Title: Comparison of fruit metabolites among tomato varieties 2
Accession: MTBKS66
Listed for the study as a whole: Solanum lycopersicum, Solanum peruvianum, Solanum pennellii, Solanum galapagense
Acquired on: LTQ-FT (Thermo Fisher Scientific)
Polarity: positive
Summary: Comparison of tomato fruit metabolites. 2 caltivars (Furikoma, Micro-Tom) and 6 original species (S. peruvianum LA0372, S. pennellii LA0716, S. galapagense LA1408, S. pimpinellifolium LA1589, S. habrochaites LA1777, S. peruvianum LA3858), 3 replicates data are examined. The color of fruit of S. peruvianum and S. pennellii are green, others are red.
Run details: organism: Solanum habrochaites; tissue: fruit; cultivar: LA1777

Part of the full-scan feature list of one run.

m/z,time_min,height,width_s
1102.633,51.95,5.4e3,19
1032.607,51.98,8.4e4,20
607.268,51.98,2.8e4,38
609.312,51.98,1.4e4,24
810.890,51.98,8.8e3,22
540.938,51.98,8.1e3,34
786.583,51.98,6.8e3,15
782.590,52.01,4.5e4,12
309.999,52.01,3.7e4,20
609.301,52.01,3.4e4,22
782.604,52.01,2.2e4,26
1070.862,52.01,1.9e4,13
609.241,52.01,1.5e4,40
782.503,52.01,9.9e3,15
786.609,52.04,4.8e4,27
249.207,52.04,1.5e4,53
1390.855,52.04,1.5e4,27
730.544,52.04,1.4e4,25
311.996,52.04,1.1e4,22
378.039,52.07,6.6e4,193
780.560,52.07,5.3e4,20
1094.866,52.07,5.3e4,17
1032.560,52.07,1.1e4,12
377.046,52.07,1.0e4,45
469.348,52.07,8.6e3,29
782.553,52.09,7.3e4,24
756.564,52.09,2.8e4,13
382.030,52.12,2.1e4,32
381.037,52.15,3.5e4,33
376.050,52.15,9.0e3,22
811.423,52.18,5.8e4,68
610.274,52.18,5.4e4,34
266.233,52.18,1.1e4,17
235.176,52.26,1.2e4,47
781.586,52.26,1.2e4,19
540.604,52.26,1.0e4,7
1101.663,52.26,8.3e3,21
376.023,52.26,7.7e3,28
381.032,52.26,5.6e3,12
961.673,52.29,1.2e4,25
